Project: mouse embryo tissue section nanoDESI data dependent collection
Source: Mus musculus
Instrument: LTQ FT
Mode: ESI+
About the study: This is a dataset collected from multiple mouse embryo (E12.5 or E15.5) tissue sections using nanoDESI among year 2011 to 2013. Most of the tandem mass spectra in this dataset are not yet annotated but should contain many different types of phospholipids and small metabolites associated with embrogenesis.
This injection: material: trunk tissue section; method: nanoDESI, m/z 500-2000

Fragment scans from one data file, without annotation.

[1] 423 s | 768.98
563.4097  2
585.3932  3
627.5076  3
708.4758  9
709.4617  100
710.4682  19
724.4406  8
725.4295  11
726.4373  3

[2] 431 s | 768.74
585.5790  4
626.4908  5
643.2199  2
644.4274  3
645.5803  4
707.5297  4
708.4916  43
709.4718  100
710.5726  6
724.3104  23
725.3508  15

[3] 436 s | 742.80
537.5557  2
559.4797  4
682.0056  12
682.5556  48
683.4288  100
684.5181  5
698.4310  10
699.5353  5

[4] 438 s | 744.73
463.1810  3
539.3635  2
540.9687  3
560.3685  3
561.2179  5
574.3423  2
580.9148  2
611.9005  3
619.5075  4
620.6472  3
621.5623  12
625.8250  2
669.9197  5
670.8025  3
683.2894  3
683.8447  4
684.5054  81
685.4252  100
686.4973  22
700.3532  6
701.3287  3
725.3865  4
726.3690  3

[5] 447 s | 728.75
463.3396  4
523.3416  3
545.4612  17
546.5835  8
603.3051  2
605.7004  3
612.9403  2
631.6083  3
668.4761  24
669.4119  100
670.5334  39

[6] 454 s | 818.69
404.1984  3
516.2833  2
601.3672  5
629.3470  4
635.4406  8
645.3783  2
677.5549  3
688.4715  4
704.3823  4
744.5014  2
757.5394  12
758.5401  53
759.4401  100
760.4886  11
774.5111  6
775.4598  13
776.5259  3

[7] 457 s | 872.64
689.4080  7
785.5490  7
796.5919  3
797.5803  4
798.4576  28
811.3589  45
812.4238  40
813.4033  100
814.4788  12

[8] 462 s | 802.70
619.5945  9
741.4986  13
742.4238  100
743.3849  70
744.4985  10
758.5920  2
759.4837  10

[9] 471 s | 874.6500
404.3035  3
657.3656  2
673.4867  4
690.3023  4
691.4390  7
728.4595  4
732.4419  5
756.2780  15
756.8112  5
757.6609  13
786.5182  2
787.5597  3
797.5289  2
798.2969  10
799.4801  12
800.4984  4
813.4606  31
814.4595  78
815.4537  100
816.4106  20

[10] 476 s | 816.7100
465.3554  4
560.3409  5
674.5812  3
675.5940  2
741.5740  7
755.5558  10
756.5079  44
757.4689  100
758.5656  4
765.5533  2
772.4475  15
773.4678  9

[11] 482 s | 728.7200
545.4815  12
546.5237  5
668.5076  19
669.3989  100
670.3937  28

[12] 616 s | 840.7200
377.4124  5
399.2236  3
443.4062  4
463.4033  8
491.3206  30
492.2524  8
506.4454  4
508.3604  20
513.4470  3
533.3186  2
534.3011  13
536.4515  2
554.2492  18
555.3776  23
556.3234  97
557.3562  33
584.3628  8
656.6176  3
657.5388  5
694.7736  6
728.5483  6
778.6417  5
779.5356  97
780.5519  65
781.5217  100
782.5180  98
783.5334  51
796.5385  29
797.5609  32
798.7886  4

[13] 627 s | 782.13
597.4755  11
598.5729  2
599.5474  6
721.3832  100
721.9467  8
722.5533  19
723.4410  28

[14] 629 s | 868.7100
582.3886  2
584.3110  4
585.3690  2
751.7943  3
754.5820  6
755.5922  9
756.5264  100
757.6126  5
780.5429  2
781.4788  3
782.6266  2
806.6412  2
807.5368  14
808.5714  44
809.5873  48
810.5297  56

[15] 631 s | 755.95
551.4969  4
571.4833  2
573.4940  17
695.4240  31
696.4778  12
697.4191  100

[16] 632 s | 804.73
384.9041  3
455.2276  3
506.4632  5
520.3110  10
522.4778  22
523.4631  3
524.3202  3
548.3138  2
621.6321  22
622.6149  3
743.5963  3
744.3802  23
745.4189  100
746.4771  18
760.4991  11
761.4577  8

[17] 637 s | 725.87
543.5586  6
579.5475  2
600.5293  17
601.5403  14
602.6546  3
666.4677  72
667.4640  100

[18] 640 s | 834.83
552.3983  3
649.5857  4
650.5713  10
651.6686  8
746.6371  2
747.5991  21
757.5434  3
773.5331  37
774.5334  100
775.4653  45
791.4155  3

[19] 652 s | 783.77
599.4512  11
600.4758  6
723.4351  100
724.4274  34
725.4496  9

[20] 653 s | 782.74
599.4915  17
600.4843  3
722.4853  10
723.4208  100
724.4330  13

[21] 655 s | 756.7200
551.5370  3
573.4979  12
696.4525  12
697.4250  100
698.4234  14

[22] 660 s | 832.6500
648.5460  3
649.4671  16
650.5531  2
756.4664  7
757.6069  12
771.4279  2
772.4307  29
773.4158  100
774.5267  10

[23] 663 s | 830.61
544.3478  7
545.3711  9
546.2835  4
647.6182  17
754.6805  2
755.6458  3
756.5094  46
757.5840  5
769.4470  39
770.4695  42
771.4359  100
772.4418  69
773.4826  8
786.4965  3
787.5002  5

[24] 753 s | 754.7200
571.4333  17
694.4183  15
695.3851  100
696.2632  2

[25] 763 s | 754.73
571.3829  16
694.4424  11
695.3788  100

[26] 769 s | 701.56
517.3159  3
518.3508  2
519.2743  7
570.0681  2
571.9933  3
575.3445  2
590.0428  3
613.0684  3
617.7200  2
624.8153  3
625.9215  7
626.7454  4
627.7235  3
639.3682  2
640.2596  4
641.3297  100
642.3611  44
643.4033  43
644.2554  3
655.4052  4
656.3014  2
657.3855  2
663.7810  3
668.2716  3
669.2085  2
670.3576  3
681.9185  4
682.7061  4
683.4487  9
684.4130  3

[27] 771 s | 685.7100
522.0291  6
541.4944  5
551.8889  6
553.8564  7
556.8574  8
557.7582  6
565.7766  6
568.1843  10
572.8613  9
573.6982  6
574.3436  10
594.6161  5
595.5905  8
597.2325  10
599.1208  7
602.0128  11
609.9039  14
610.9346  12
612.0959  12
624.0678  13
625.2986  73
626.2612  31
627.2838  100
628.2215  7
639.7667  7
641.4012  10
646.7148  6
647.9048  9
648.7761  10
649.7739  12
652.3207  10
653.3780  10
666.2874  18
667.0849  7
667.7288  16
668.5554  10

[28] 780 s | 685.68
503.4297  9
537.9547  7
543.2407  7
545.4002  6
572.8613  7
574.2455  7
586.5187  6
594.8124  7
597.3346  11
601.7532  7
602.4975  7
608.0876  6
609.0508  6
609.8538  11
610.8705  15
611.9186  10
616.0154  6
623.8893  10
625.2196  73
625.7831  19
626.4104  33
627.3560  100
638.8965  9
639.6964  8
640.4735  6
641.5524  18
647.9502  11
648.8999  19
649.8771  15
652.3683  9
653.4094  12
654.3679  6
666.0168  8
666.5879  12
667.4650  25
668.5419  10

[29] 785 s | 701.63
517.3241  8
518.3519  3
519.3389  5
572.9355  2
574.4343  4
575.3836  2
603.3544  2
613.4736  3
626.8455  4
627.8323  3
639.6224  3
640.4971  3
641.3384  100
642.3527  33
643.3856  42
655.4212  2
656.3480  3
657.3714  3
668.0815  3
669.5068  4
682.2634  4
683.1735  6

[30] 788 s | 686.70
443.0517  13
503.4346  7
509.0089  4
540.2780  7
553.7610  5
557.1705  4
574.3476  6
586.0771  4
587.1843  5
595.9217  6
596.8160  5
599.4052  6
601.8468  5
611.2625  4
611.8444  14
613.0930  9
618.8226  7
625.0470  5
625.6995  9
626.4498  25
627.3821  100
628.4685  27
629.6910  9
639.6135  5
640.6520  7
642.2695  9
643.3910  7
649.7223  5
650.7156  10
653.1003  6
654.3179  8
655.3481  12
667.3474  20
668.2784  8
668.8257  8
669.5873  6
